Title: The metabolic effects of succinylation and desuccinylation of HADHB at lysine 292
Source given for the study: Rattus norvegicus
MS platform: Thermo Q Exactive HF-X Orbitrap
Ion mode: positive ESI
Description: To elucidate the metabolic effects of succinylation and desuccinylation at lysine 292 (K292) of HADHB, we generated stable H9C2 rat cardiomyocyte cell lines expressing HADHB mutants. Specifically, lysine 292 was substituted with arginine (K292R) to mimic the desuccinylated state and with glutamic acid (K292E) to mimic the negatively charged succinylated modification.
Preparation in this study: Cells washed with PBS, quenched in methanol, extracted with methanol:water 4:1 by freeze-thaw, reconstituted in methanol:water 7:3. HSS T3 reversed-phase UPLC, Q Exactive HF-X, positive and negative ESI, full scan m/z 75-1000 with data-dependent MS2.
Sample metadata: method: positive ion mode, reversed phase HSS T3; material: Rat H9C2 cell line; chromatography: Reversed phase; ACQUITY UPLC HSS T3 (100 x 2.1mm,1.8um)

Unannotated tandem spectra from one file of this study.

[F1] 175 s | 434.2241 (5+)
idx|Peak m/z|rel. int. [%]
1|529.2952|50
2|391.1987|37
3|301.0330|30
4|284.1241|34
5|260.1978|78
6|244.1311|39
7|240.1350|63
8|226.1548|97
9|226.1191|100
10|216.1362|47
11|215.1402|46
12|213.0886|62
13|209.0919|64
14|201.0883|37
15|198.1246|31
16|197.1285|29
17|187.1075|33
18|185.0935|52
19|184.1080|28
20|183.1491|31
21|155.0811|54
22|149.0241|42

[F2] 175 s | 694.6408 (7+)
idx|Peak m/z|rel. int. [%]
1|916.3637|48
2|785.4120|43
3|778.8841|41
4|778.3949|60
5|769.3812|32
6|716.2840|47
7|656.3655|48
8|655.9505|34
9|625.2917|47
10|586.2633|35
11|585.2543|98
12|544.2045|72
13|543.2792|33
14|525.2660|36
15|442.2271|57
16|424.2156|62
17|415.1585|50
18|391.1987|33
19|368.1945|47
20|355.1636|62
21|344.1259|100
22|337.1478|37

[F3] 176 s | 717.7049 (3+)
idx|Peak m/z|rel. int. [%]
1|890.4608|24
2|889.9683|13
3|865.5168|13
4|544.2020|18
5|415.1631|16
6|344.1256|31
7|260.1978|15
8|247.0729|13
9|244.1307|30
10|240.1350|32
11|226.1192|100
12|219.0790|13
13|216.1368|16
14|215.1402|12
15|214.0905|11
16|213.0882|86
17|209.0914|27
18|201.0877|19
19|198.1240|18
20|195.1118|11
21|185.0908|30
22|180.1140|12

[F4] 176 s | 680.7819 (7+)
idx|Peak m/z|rel. int. [%]
1|916.3638|33
2|787.3296|35
3|785.3885|31
4|730.3798|39
5|729.8748|80
6|726.3914|30
7|721.3528|39
8|716.2841|33
9|656.3475|39
10|638.3503|31
11|585.2418|100
12|582.8950|30
13|544.2048|52
14|442.2265|52
15|424.2170|38
16|417.2414|35
17|415.1632|28
18|355.1644|50
19|344.1268|80
20|340.1854|43
21|337.1479|41
22|327.1674|40

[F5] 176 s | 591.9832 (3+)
idx|Peak m/z|rel. int. [%]
1|549.9745|3
2|531.9568|5
3|451.9989|3
4|396.9087|2
5|378.8950|17
6|316.9380|2
7|226.1201|3
8|136.0622|100
9|129.1018|15

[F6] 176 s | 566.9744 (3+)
idx|Peak m/z|rel. int. [%]
1|472.2771|15
2|393.9203|10
3|382.2435|6
4|378.8962|5
5|325.2257|8
6|247.1313|5
7|227.1595|5
8|227.1044|5
9|226.1557|37
10|226.1193|5
11|183.1490|7
12|173.1283|6
13|171.0754|5
14|155.0810|10
15|152.0577|7
16|148.0601|6
17|136.0758|7
18|136.0622|8
19|130.0503|7
20|129.1019|100
21|127.0865|19
22|120.0814|13

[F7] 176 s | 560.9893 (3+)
idx|Peak m/z|rel. int. [%]
1|910.4911|4
2|472.2773|21
3|455.7582|4
4|396.2637|10
5|384.2390|5
6|375.2257|5
7|325.2249|14
8|283.1738|7
9|265.1648|5
10|247.1314|5
11|227.1595|6
12|226.1554|61
13|215.1027|5
14|187.1071|14
15|183.1493|5
16|173.1283|6
17|155.0809|15
18|148.0598|7
19|136.0622|29
20|130.1062|5
21|129.1018|100
22|127.0865|31

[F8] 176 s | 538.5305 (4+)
idx|Peak m/z|rel. int. [%]
1|866.5021|18
2|865.5225|30
3|718.4409|21
4|716.2837|23
5|586.2466|25
6|585.2440|100
7|475.3247|18
8|344.1259|33
9|301.0609|34
10|300.0636|18
11|299.0635|33
12|260.1976|35
13|244.1311|47
14|240.1349|66
15|226.1193|98
16|216.1354|33
17|215.1404|57
18|213.0885|65
19|209.0916|33
20|201.0884|32
21|197.1288|22
22|173.0917|24

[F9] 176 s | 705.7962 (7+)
idx|Peak m/z|rel. int. [%]
1|1448.7161|25
2|1319.6921|25
3|1106.5442|29
4|1105.5651|48
5|976.4877|35
6|888.9711|38
7|888.4765|84
8|887.9529|100
9|887.3775|31
10|886.3626|75
11|848.4435|28
12|773.3074|36
13|757.3143|29
14|719.4025|48
15|644.2603|29
16|592.3137|28
17|591.3091|25
18|569.2549|72
19|549.2687|25
20|530.1871|49
21|401.1443|26
22|344.1260|25

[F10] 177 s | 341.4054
idx|Peak m/z|rel. int. [%]
1|323.2452|26
2|301.1395|35
3|293.6903|17
4|260.6173|22
5|254.1635|17
6|226.1193|24
7|225.0681|24
8|212.0936|16
9|199.0861|18
10|198.0947|14
11|197.1642|28
12|197.1047|23
13|197.0720|14
14|183.1490|61
15|177.0906|17
16|175.1182|61
17|170.0614|54
18|169.0750|55
19|159.0923|19
20|130.0660|100
21|129.1016|97
22|120.0812|43

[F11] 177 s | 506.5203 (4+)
idx|Peak m/z|rel. int. [%]
1|865.5168|26
2|475.3227|21
3|456.2022|37
4|344.1259|29
5|260.1978|23
6|244.1320|40
7|242.1853|19
8|240.1350|65
9|226.1558|23
10|226.1196|92
11|219.0790|25
12|216.1362|23
13|215.1410|40
14|213.0885|100
15|209.0922|59
16|201.0855|32
17|198.1246|22
18|197.1285|21
19|185.0907|42
20|184.1080|27
21|155.0811|19
22|147.1129|46

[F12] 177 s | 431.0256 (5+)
idx|Peak m/z|rel. int. [%]
1|865.5143|27
2|718.4391|26
3|603.4253|22
4|475.3210|26
5|456.2049|28
6|344.1244|27
7|260.1973|32
8|244.1304|31
9|240.1344|57
10|226.1188|100
11|219.0788|25
12|216.1350|29
13|215.1396|48
14|213.0883|86
15|209.0915|47
16|201.0874|33
17|198.1240|22
18|197.1284|27
19|185.0932|37
20|184.1079|23
21|173.0911|26
22|171.1137|21

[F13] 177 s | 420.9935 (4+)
idx|Peak m/z|rel. int. [%]
1|473.2822|5
2|472.2775|23
3|455.7563|11
4|396.2649|8
5|375.2255|8
6|325.2250|18
7|283.1739|8
8|265.1651|5
9|256.1673|6
10|236.6418|7
11|227.1590|5
12|226.1555|43
13|215.1035|4
14|187.1073|13
15|183.1488|5
16|173.1285|4
17|155.0809|13
18|148.0603|4
19|130.1063|6
20|129.1019|100
21|127.0864|23
22|120.0813|4

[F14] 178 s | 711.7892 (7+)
idx|Peak m/z|rel. int. [%]
1|1042.4895|58
2|913.4525|44
3|831.4070|79
4|830.8926|57
5|822.3965|70
6|803.3163|46
7|795.4313|46
8|785.4122|49
9|778.3944|61
10|656.3656|74
11|625.2918|52
12|613.3467|53
13|601.2974|44
14|585.2589|76
15|543.2792|52
16|496.1998|45
17|442.2265|83
18|425.2319|43
19|424.2170|100
20|385.2456|97
21|360.1233|93
22|356.1653|44

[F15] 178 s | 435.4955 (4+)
idx|Peak m/z|rel. int. [%]
1|486.2873|10
2|455.7569|4
3|339.2376|6
4|325.2257|7
5|301.0441|5
6|226.1556|33
7|201.1220|5
8|196.0602|5
9|187.1069|10
10|185.0935|6
11|183.1490|7
12|178.0482|5
13|169.0966|5
14|157.0971|8
15|155.0811|6
16|139.0865|4
17|136.0758|8
18|136.0622|11
19|130.1060|8
20|129.1019|100
21|127.0869|12
22|120.0802|14

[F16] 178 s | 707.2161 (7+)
idx|Peak m/z|rel. int. [%]
1|4139.7656|54
2|4093.2681|51
3|1107.5724|55
4|888.4600|74
5|887.9769|100
6|880.4689|64
7|752.9927|62
8|719.3810|49
9|569.2555|75
10|440.2564|48
11|344.1329|49
12|341.1845|59

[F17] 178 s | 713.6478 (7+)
idx|Peak m/z|rel. int. [%]
1|2958.0471|47
2|2430.0063|40
3|2147.8357|44
4|1553.7898|49
5|1080.4991|46
6|1000.5133|75
7|798.1597|44
8|709.3178|45
9|681.3741|46
10|625.2918|48
11|613.8362|54
12|613.3468|100
13|585.2590|50
14|544.2184|51
15|525.2661|42
16|454.2255|40
17|424.2171|48
18|415.2177|70
19|344.1260|72

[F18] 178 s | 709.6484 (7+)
idx|Peak m/z|rel. int. [%]
1|1042.5303|36
2|916.3668|54
3|907.4733|35
4|831.4047|64
5|830.9008|61
6|822.3983|37
7|785.4127|46
8|774.1461|43
9|716.2720|38
10|656.3546|46
11|619.3128|37
12|601.2918|35
13|585.2432|90
14|544.2036|71
15|543.2792|46
16|525.2703|36
17|442.2314|55
18|424.2165|53
19|415.1608|46
20|368.1986|34
21|355.1631|58
22|344.1271|100

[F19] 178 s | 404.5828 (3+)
idx|Peak m/z|rel. int. [%]
1|567.3489|7
2|413.2507|7
3|341.2572|16
4|323.2440|10
5|283.1390|15
6|265.1283|6
7|227.1033|18
8|199.1075|8
9|197.1637|16
10|196.1064|8
11|186.1247|14
12|183.1483|8
13|181.1326|10
14|130.1067|6
15|129.1016|81
16|120.0810|7
17|112.0507|19
18|102.0549|19
19|97.0290|29
20|87.0560|11
21|86.0969|94
22|84.0816|100

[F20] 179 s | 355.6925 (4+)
idx|Peak m/z|rel. int. [%]
1|430.2451|13
2|336.1851|9
3|286.0090|23
4|285.0099|94
5|268.9780|16
6|260.1981|12
7|227.1001|14
8|226.1555|15
9|226.1192|12
10|200.1394|19
11|199.1068|11
12|183.1110|9
13|155.1182|16
14|155.0808|23
15|150.0564|10
16|147.1130|38
17|130.0869|38
18|129.1018|100
19|127.0865|53
20|120.0814|20
21|104.0529|53
22|102.0552|16

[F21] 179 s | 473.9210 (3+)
idx|Peak m/z|rel. int. [%]
1|731.3768|10
2|472.1900|9
3|430.2459|10
4|358.1441|6
5|327.1345|7
6|309.1273|8
7|283.1735|7
8|265.1649|6
9|246.0916|9
10|227.1039|23
11|226.1556|14
12|200.1387|7
13|199.1069|15
14|155.0811|19
15|147.1127|11
16|130.1060|9
17|130.0870|15
18|129.1018|100
19|127.0864|41
20|120.0812|17
21|110.0720|13
22|104.0529|23

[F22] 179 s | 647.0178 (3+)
idx|Peak m/z|rel. int. [%]
1|996.5162|17
2|968.5217|21
3|943.5149|20
4|884.4365|20
5|883.4508|37
6|856.4318|19
7|855.4351|57
8|771.3560|36
9|770.3452|100
10|755.3937|17
11|742.3489|26
12|657.3051|16
13|656.3097|42
14|528.2516|26
15|385.6842|17
16|256.1265|20
17|200.1383|27
18|169.0960|39
19|159.0772|17
20|141.1014|42
21|136.0758|15
22|136.0622|16

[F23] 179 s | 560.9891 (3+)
idx|Peak m/z|rel. int. [%]
1|473.2823|5
2|472.2768|18
3|455.7569|4
4|396.2638|8
5|325.2249|13
6|283.1745|6
7|265.1654|4
8|256.1672|5
9|247.1313|4
10|227.1581|5
11|226.1552|63
12|187.1072|13
13|183.1489|6
14|173.1277|7
15|155.0809|13
16|148.0600|7
17|136.0758|8
18|136.0622|33
19|130.1061|6
20|129.1017|100
21|127.0863|27
22|120.0814|5

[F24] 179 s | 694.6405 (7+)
idx|Peak m/z|rel. int. [%]
1|959.4888|41
2|916.3638|47
3|778.3943|67
4|774.1455|46
5|769.4041|45
6|716.2841|46
7|676.3613|46
8|656.3475|64
9|656.1490|40
10|655.9506|51
11|635.7267|49
12|585.2532|97
13|544.2048|58
14|543.2656|64
15|442.2265|55
16|424.2170|48
17|415.1632|51
18|355.1644|62
19|351.1674|43
20|344.1244|100
21|341.1845|41
22|337.1545|63

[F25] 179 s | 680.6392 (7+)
idx|Peak m/z|rel. int. [%]
1|950.4916|33
2|913.4525|42
3|785.4122|47
4|769.4042|39
5|730.8674|33
6|729.8715|87
7|721.8730|43
8|656.3656|37
9|649.8438|37
10|638.3503|38
11|585.2589|81
12|582.8950|40
13|543.2656|45
14|442.2265|51
15|424.2170|37
16|417.2506|40
17|415.1632|45
18|355.1572|50
19|344.1260|77
20|341.1845|33
21|340.1854|100
22|337.1479|44

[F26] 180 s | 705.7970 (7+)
idx|Peak m/z|rel. int. [%]
1|1319.7053|33
2|1218.6394|28
3|1106.5364|36
4|1105.5618|58
5|976.4971|37
6|888.9689|49
7|888.4738|90
8|887.9542|100
9|887.3801|39
10|886.3569|81
11|848.4435|28
12|773.3068|52
13|719.4036|45
14|658.2832|26
15|644.2737|30
16|592.3151|30
17|570.2628|31
18|569.2529|96
19|549.2687|28
20|530.1847|50
21|344.1259|29
22|341.1844|27

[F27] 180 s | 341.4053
idx|Peak m/z|rel. int. [%]
1|323.2452|17
2|301.1395|24
3|293.6957|14
4|269.1593|10
5|254.1600|20
6|226.1193|15
7|225.0644|14
8|210.1605|10
9|198.0947|10
10|197.1641|13
11|191.0878|13
12|183.1491|30
13|175.1194|34
14|173.1286|22
15|170.0587|29
16|169.0758|27
17|136.0758|19
18|136.0622|12
19|130.0648|56
20|130.0503|11
21|129.1020|100
22|120.0817|55

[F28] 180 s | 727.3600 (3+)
idx|Peak m/z|rel. int. [%]
1|819.4494|36
2|818.9407|37
3|784.4205|22
4|783.9277|42
5|783.4124|61
6|754.9037|22
7|717.3759|25
8|620.8505|24
9|543.2111|29
10|472.1667|76
11|415.1427|70
12|344.1097|100
13|302.1011|23
14|269.1261|28
15|231.0607|58
16|229.0815|59
17|226.1193|27
18|212.1032|57
19|203.1508|30
20|203.0654|37
21|172.1079|32
22|155.0808|72

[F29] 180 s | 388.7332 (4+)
idx|Peak m/z|rel. int. [%]
1|372.2303|3
2|371.2302|21
3|327.1988|4
4|283.1751|3
5|221.1398|4
6|177.1132|26
7|134.0886|4
8|133.0860|100
9|131.0705|2
10|129.1019|5

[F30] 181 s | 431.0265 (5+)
idx|Peak m/z|rel. int. [%]
1|361.0269|51
2|360.0280|60
3|359.0273|35
4|344.9773|30
5|314.2238|16
6|313.2212|60
7|260.1978|15
8|240.1350|18
9|228.1330|100
10|226.1558|30
11|226.1193|27
12|215.1402|25
13|213.0886|30
14|209.0919|16
15|201.1220|25
16|200.1397|27
17|185.0935|17
18|171.1138|64
19|167.0569|18
20|156.9767|18
21|155.0811|16
22|149.0456|27

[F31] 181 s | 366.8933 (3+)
idx|Peak m/z|rel. int. [%]
1|226.1181|12
2|169.1335|11
3|169.0965|8
4|155.1184|8
5|155.0811|13
6|147.1131|20
7|141.1027|14
8|138.0554|10
9|136.0758|8
10|136.0622|16
11|132.1026|44
12|130.0869|19
13|129.1017|70
14|127.0862|25
15|120.0812|29
16|115.0868|19
17|110.0718|25
18|104.0527|30
19|102.0551|8
20|86.0970|48
21|84.0816|100
22|84.0453|20

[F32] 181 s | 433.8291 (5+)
idx|Peak m/z|rel. int. [%]
1|879.5212|38
2|732.4612|20
3|617.4295|22
4|489.3422|26
5|456.2065|31
6|344.1258|30
7|274.2110|46
8|244.1306|35
9|240.1345|61
10|226.1190|100
11|219.0789|28
12|216.1352|30
13|215.1400|51
14|213.0882|88
15|209.0915|50
16|201.0882|32
17|198.1234|21
18|197.1277|25
19|185.0934|34
20|173.0916|25
21|171.0755|21
22|161.1278|59

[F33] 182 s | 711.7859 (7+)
idx|Peak m/z|rel. int. [%]
1|1042.5258|26
2|992.5100|22
3|959.4889|26
4|864.4247|26
5|773.3831|29
6|757.4039|24
7|752.3941|23
8|713.3912|31
9|648.3525|19
10|647.3612|21
11|585.2438|39
12|570.3067|19
13|442.2265|32
14|424.2170|28
15|413.1635|40
16|368.1945|27
17|360.1306|26
18|355.1644|25
19|345.1838|34
20|344.1808|36
21|343.1345|29
22|342.1277|100

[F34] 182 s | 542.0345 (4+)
idx|Peak m/z|rel. int. [%]
1|879.5128|32
2|732.4674|19
3|625.3736|19
4|617.4235|26
5|586.2444|23
6|585.2582|84
7|489.3446|25
8|344.1239|35
9|274.2110|41
10|244.1300|44
11|240.1340|67
12|226.1187|100
13|216.1349|28
14|215.1396|55
15|213.0881|69
16|209.0912|29
17|201.0873|31
18|198.1226|21
19|197.1280|28
20|185.0929|24
21|173.0921|19
22|161.1276|55

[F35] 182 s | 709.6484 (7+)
idx|Peak m/z|rel. int. [%]
1|1042.4906|36
2|916.3569|48
3|831.4084|53
4|830.9004|41
5|787.3118|34
6|785.4139|41
7|774.1456|35
8|773.8913|40
9|769.8846|41
10|769.3965|39
11|716.2733|35
12|656.3679|44
13|585.2565|92
14|544.2015|71
15|543.2830|38
16|442.2297|56
17|424.2185|58
18|415.1616|48
19|373.1737|32
20|368.1981|35
21|355.1630|51
22|344.1267|100

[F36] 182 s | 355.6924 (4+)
idx|Peak m/z|rel. int. [%]
1|430.2449|10
2|336.1861|10
3|286.0093|13
4|285.0103|56
5|283.1753|10
6|260.1978|13
7|227.1005|14
8|226.1555|13
9|226.1193|10
10|200.1393|18
11|199.1074|10
12|187.1076|15
13|183.1119|10
14|155.1183|14
15|155.0811|18
16|147.1131|33
17|130.0870|33
18|129.1020|100
19|127.0865|51
20|120.0814|12
21|104.0530|50
22|102.0551|13

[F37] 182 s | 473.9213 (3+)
idx|Peak m/z|rel. int. [%]
1|731.3746|12
2|472.1895|8
3|430.2453|11
4|358.1441|9
5|307.1908|9
6|283.1756|7
7|276.1713|7
8|265.1653|6
9|246.0916|8
10|227.1036|23
11|226.1555|16
12|200.1386|6
13|199.1065|15
14|155.0808|19
15|147.1129|16
16|130.1057|9
17|130.0867|15
18|129.1016|100
19|127.0862|44
20|120.0814|15
21|110.0719|12
22|104.0527|23

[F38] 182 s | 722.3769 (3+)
idx|Peak m/z|rel. int. [%]
1|996.5162|28
2|968.5146|31
3|896.9637|22
4|883.4491|19
5|855.4373|18
6|770.3401|36
7|446.2267|21
8|344.1259|20
9|274.2115|20
10|244.1266|36
11|240.1346|52
12|226.1190|100
13|216.1362|19
14|213.0883|91
15|209.0919|24
16|201.0876|31
17|198.1246|19
18|185.0932|36
19|183.1491|20
20|173.0916|22
21|169.0969|44
22|161.1279|26

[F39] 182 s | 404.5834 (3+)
idx|Peak m/z|rel. int. [%]
1|341.2505|11
2|283.1396|10
3|227.1004|9
4|226.1557|6
5|199.1072|6
6|197.1642|11
7|186.1248|11
8|183.1490|6
9|181.1329|7
10|136.0758|6
11|136.0622|7
12|130.1060|6
13|129.1020|100
14|127.0865|7
15|120.0816|23
16|112.0510|41
17|110.0709|13
18|102.0552|17
19|97.0293|61
20|86.0972|94
21|85.0290|18
22|84.0810|98

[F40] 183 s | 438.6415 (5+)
idx|Peak m/z|rel. int. [%]
1|745.3978|64
2|560.3934|33
3|559.3836|51
4|543.3199|41
5|415.2630|48
6|373.1974|46
7|275.2087|46
8|227.1044|64
9|226.1558|84
10|217.0842|100
11|213.1220|35
12|201.1220|35
13|199.1072|44
14|199.0710|35
15|186.1250|60
16|183.1491|44
17|181.1329|47
18|181.0597|88
19|177.0324|41
20|173.1283|36
21|171.1138|51
22|155.0811|75

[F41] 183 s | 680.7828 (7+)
idx|Peak m/z|rel. int. [%]
1|2575.6350|39
2|1118.5348|38
3|785.4122|44
4|765.7971|33
5|730.3586|63
6|729.8716|100
7|683.3834|37
8|676.3613|31
9|655.7343|36
10|652.3406|37
11|649.8260|31
12|585.2590|99
13|582.8950|45
14|545.2010|33
15|544.2048|30
16|543.2792|33
17|442.2365|41
18|355.1572|52
19|351.1675|47
20|344.1260|72
21|340.1855|72
22|337.1545|36

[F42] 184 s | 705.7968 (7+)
idx|Peak m/z|rel. int. [%]
1|1448.7161|26
2|1320.6705|30
3|1106.5442|31
4|1105.5562|59
5|976.4938|34
6|888.9434|32
7|888.4717|89
8|887.9517|100
9|887.3835|42
10|886.3544|83
11|848.4435|33
12|773.3072|55
13|757.3143|31
14|719.4023|63
15|644.2779|33
16|592.3137|26
17|591.3091|28
18|570.2628|30
19|569.2520|95
20|530.1972|60
21|401.1443|27
22|344.1260|33

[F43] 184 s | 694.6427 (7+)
idx|Peak m/z|rel. int. [%]
1|4284.4150|44
2|976.5594|44
3|916.3638|37
4|785.4122|41
5|779.3978|43
6|778.8842|49
7|726.3914|38
8|716.2841|53
9|713.3503|39
10|656.3656|47
11|655.7523|49
12|601.2974|43
13|585.2589|88
14|553.2704|37
15|544.2048|48
16|543.2792|56
17|514.2634|39
18|470.2356|37
19|442.2365|42
20|424.2264|37
21|355.1644|64
22|344.1260|100

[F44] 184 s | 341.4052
idx|Peak m/z|rel. int. [%]
1|323.2509|50
2|301.1401|46
3|278.8367|14
4|260.6218|12
5|254.1591|12
6|225.0644|12
7|210.1671|14
8|191.0878|14
9|183.1490|41
10|175.1185|31
11|170.0591|29
12|169.0753|27
13|159.0901|11
14|158.0932|12
15|141.1015|10
16|136.0758|18
17|136.0622|12
18|132.0814|14
19|130.0646|51
20|130.0503|16
21|129.1016|100
22|120.0814|72

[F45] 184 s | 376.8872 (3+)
idx|Peak m/z|rel. int. [%]
1|239.1751|7
2|226.1192|12
3|211.1813|30
4|199.1796|7
5|196.0602|6
6|172.0717|8
7|159.0757|13
8|147.1131|15
9|136.0758|7
10|131.0817|24
11|130.0867|16
12|129.1019|74
13|120.0804|18
14|113.1153|6
15|112.1122|72
16|110.0714|13
17|98.0969|27
18|88.0400|9
19|87.0560|7
20|86.0971|66
21|84.0810|100
22|84.0446|13

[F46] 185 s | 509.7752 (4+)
idx|Peak m/z|rel. int. [%]
1|879.5158|24
2|489.3421|21
3|456.2064|24
4|378.8968|31
5|344.1235|28
6|274.2105|40
7|247.0729|25
8|244.1311|37
9|240.1344|60
10|226.1187|82
11|219.0790|27
12|215.1396|40
13|213.0879|100
14|209.0915|54
15|201.0866|29
16|197.1286|36
17|185.0933|38
18|184.1080|26
19|169.1344|27
20|161.1272|43
21|155.0811|24
22|144.1025|57

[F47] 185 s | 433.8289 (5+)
idx|Peak m/z|rel. int. [%]
1|879.5247|39
2|732.4595|26
3|617.4320|23
4|489.3444|31
5|456.2067|33
6|416.2559|28
7|344.1257|32
8|274.2122|59
9|244.1311|35
10|240.1348|63
11|226.1190|100
12|219.0786|29
13|216.1357|29
14|215.1402|56
15|213.0884|96
16|209.0918|62
17|201.0879|38
18|198.1236|24
19|197.1285|35
20|185.0908|41
21|184.1083|28
22|161.1279|63

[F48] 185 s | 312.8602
idx|Peak m/z|rel. int. [%]
1|301.0554|20
2|295.0948|28
3|266.1649|18
4|247.9382|21
5|229.9263|100
6|226.1558|24
7|217.6002|12
8|211.9147|12
9|204.1347|25
10|200.1397|18
11|199.1796|36
12|188.9258|12
13|183.1491|17
14|181.0832|24
15|176.0554|17
16|170.9145|24
17|150.0764|13
18|147.1131|23
19|143.1183|25
20|136.0605|29
21|130.1060|17
22|130.0853|15

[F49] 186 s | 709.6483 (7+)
idx|Peak m/z|rel. int. [%]
1|1042.5012|45
2|916.3642|49
3|831.4083|61
4|830.8968|51
5|822.4034|40
6|785.3876|36
7|773.8911|31
8|716.2742|49
9|656.3702|53
10|625.2916|31
11|585.2428|81
12|544.2017|63
13|543.2678|46
14|525.2653|38
15|514.2643|32
16|442.2314|60
17|424.2186|59
18|415.1616|44
19|373.1704|32
20|368.1968|35
21|355.1623|55
22|344.1259|100

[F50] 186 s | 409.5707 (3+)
idx|Peak m/z|rel. int. [%]
1|700.3783|7
2|527.3127|4
3|441.1990|14
4|341.2523|5
5|260.1975|14
6|256.1673|7
7|242.1848|9
8|227.1039|18
9|201.1214|6
10|199.1068|10
11|187.0716|8
12|183.1486|4
13|159.0770|21
14|147.1130|21
15|141.0655|24
16|130.1057|5
17|130.0870|15
18|129.1018|100
19|124.0386|8
20|102.0551|23
21|96.0445|6
22|86.0971|46

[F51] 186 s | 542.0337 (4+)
idx|Peak m/z|rel. int. [%]
1|879.5159|28
2|586.2632|26
3|585.2595|74
4|489.3421|31
5|274.2109|49
6|244.1311|40
7|240.1341|58
8|226.1558|25
9|226.1189|100
10|216.1362|24
11|215.1396|53
12|213.0883|81
13|209.0912|36
14|201.1220|22
15|201.0883|31
16|199.1072|22
17|198.1246|22
18|197.1285|30
19|185.0908|27
20|173.0916|25
21|161.1278|46
22|155.0811|26

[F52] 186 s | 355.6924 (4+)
idx|Peak m/z|rel. int. [%]
1|292.1672|6
2|286.0091|18
3|285.0102|100
4|268.9789|13
5|226.1557|6
6|226.1192|6
7|200.1396|10
8|187.1072|27
9|183.1118|6
10|155.1184|6
11|155.0805|9
12|147.1128|15
13|142.0854|7
14|136.0758|7
15|130.1060|5
16|130.0869|14
17|129.1019|78
18|127.0864|29
19|120.0816|12
20|110.0721|9
21|104.0529|24
22|102.0551|7

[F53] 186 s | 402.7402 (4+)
idx|Peak m/z|rel. int. [%]
1|855.5177|3
2|541.3143|4
3|528.3522|4
4|441.1982|6
5|400.2550|9
6|283.1732|6
7|256.1662|4
8|242.1845|6
9|227.1038|14
10|226.1553|11
11|201.1245|7
12|199.1067|12
13|187.0712|7
14|183.1111|4
15|159.0770|16
16|155.0811|9
17|141.0653|17
18|130.1064|6
19|129.1017|100
20|127.0864|10
21|124.0400|7
22|120.0815|7

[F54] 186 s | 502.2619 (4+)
idx|Peak m/z|rel. int. [%]
1|1007.5942|19
2|702.4575|19
3|569.2552|68
4|504.2932|25
5|344.9767|33
6|299.0622|90
7|260.1971|32
8|244.1304|54
9|226.1186|100
10|215.1395|26
11|213.0880|64
12|209.0916|33
13|207.1125|53
14|200.1389|20
15|197.1278|19
16|187.0715|33
17|185.0933|21
18|167.0564|21
19|159.0772|35
20|149.0453|33
21|147.1129|50
22|141.0652|20

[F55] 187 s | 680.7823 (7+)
idx|Peak m/z|rel. int. [%]
1|1531.9314|42
2|1470.9900|41
3|1256.0603|44
4|917.3771|51
5|916.3638|56
6|912.9193|45
7|836.7599|43
8|787.3297|53
9|785.3885|83
10|751.3760|50
11|730.3798|48
12|729.8716|100
13|721.3736|48
14|671.3663|54
15|656.3656|50
16|639.1301|47
17|585.2590|87
18|582.8950|88
19|544.2048|92
20|344.1260|96
21|340.1855|43
22|337.1479|65

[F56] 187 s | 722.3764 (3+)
idx|Peak m/z|rel. int. [%]
1|344.1259|25
2|244.1311|37
3|240.1353|59
4|227.1007|38
5|226.1558|29
6|226.1194|82
7|216.1328|23
8|213.0856|100
9|209.0919|28
10|208.1087|29
11|201.0848|67
12|199.1070|56
13|198.1246|26
14|195.1118|31
15|195.0767|22
16|185.0908|44
17|183.1491|30
18|183.0775|54
19|173.0916|30
20|169.1344|26
21|169.0966|54
22|155.0811|32

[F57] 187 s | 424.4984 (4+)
idx|Peak m/z|rel. int. [%]
1|486.2892|10
2|396.2643|6
3|339.2376|4
4|325.2257|6
5|283.1753|5
6|243.6486|6
7|227.1595|5
8|226.1557|30
9|199.1065|8
10|197.1285|6
11|192.0499|5
12|187.1066|11
13|183.1490|5
14|177.0324|6
15|159.1138|11
16|155.0807|8
17|136.0758|5
18|136.0622|15
19|130.1060|5
20|129.1019|100
21|127.0864|18
22|120.0815|12

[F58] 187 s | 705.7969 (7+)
idx|Peak m/z|rel. int. [%]
1|1320.6705|23
2|1319.6921|29
3|1106.5442|30
4|1105.5599|48
5|977.5101|25
6|976.4938|41
7|888.9719|27
8|888.4695|79
9|887.9496|100
10|887.3806|41
11|886.3605|81
12|848.4436|28
13|773.3138|40
14|757.3143|26
15|719.3988|44
16|592.3138|25
17|591.3091|26
18|569.2560|83
19|530.1985|59
20|401.1529|24
21|344.1260|25
22|341.1845|26

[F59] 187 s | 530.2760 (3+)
idx|Peak m/z|rel. int. [%]
1|400.8769|6
2|301.0273|7
3|280.8974|6
4|226.1558|9
5|226.1193|6
6|213.0852|8
7|200.9323|9
8|195.0796|11
9|187.1080|13
10|183.1490|8
11|159.0923|6
12|155.0811|11
13|147.0768|8
14|136.0758|13
15|136.0622|8
16|129.1021|100
17|127.0865|9
18|120.0815|19
19|120.0660|6
20|116.0700|6
21|115.0870|8
22|110.0713|33

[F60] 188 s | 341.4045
idx|Peak m/z|rel. int. [%]
1|323.2504|42
2|301.1395|49
3|295.1492|16
4|293.6903|13
5|254.1591|18
6|229.1536|38
7|226.1193|14
8|199.0891|16
9|197.1047|16
10|183.1490|38
11|175.1187|38
12|170.0590|34
13|169.0753|32
14|157.1098|14
15|141.1033|15
16|136.0758|17
17|136.0622|16
18|133.0860|38
19|130.0647|51
20|130.0503|27
21|129.1017|100
22|120.0816|62

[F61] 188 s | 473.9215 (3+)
idx|Peak m/z|rel. int. [%]
1|260.1978|10
2|227.1041|13
3|226.1554|12
4|201.1220|5
5|200.1396|5
6|199.1076|11
7|183.1490|6
8|169.0966|5
9|155.0809|11
10|147.1126|12
11|136.0758|7
12|136.0622|7
13|130.0869|11
14|130.0503|7
15|129.1019|100
16|127.0865|20
17|122.0708|5
18|120.0815|28
19|115.0869|6
20|110.0722|19
21|104.0530|13
22|102.0551|8

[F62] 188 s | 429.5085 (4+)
idx|Peak m/z|rel. int. [%]
1|360.0267|17
2|359.0256|60
3|342.2360|14
4|341.0221|7
5|324.9866|8
6|283.1088|9
7|249.0989|6
8|227.1007|8
9|226.1550|14
10|225.0427|7
11|211.1447|16
12|199.1066|19
13|183.1490|33
14|167.0545|17
15|155.0811|7
16|152.1443|8
17|149.0453|18
18|137.0658|17
19|136.0624|35
20|129.1019|100
21|127.0865|10
22|120.0815|13

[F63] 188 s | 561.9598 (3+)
idx|Peak m/z|rel. int. [%]
1|382.2435|11
2|283.1753|7
3|265.1654|6
4|261.1465|9
5|227.1037|37
6|226.1550|30
7|226.1193|7
8|199.1065|29
9|187.1075|10
10|183.1490|7
11|157.1330|7
12|155.0807|21
13|148.0599|30
14|143.1183|8
15|141.1014|6
16|136.0758|9
17|136.0622|34
18|130.1060|10
19|130.0501|23
20|129.1017|100
21|127.0863|27
22|120.0813|23
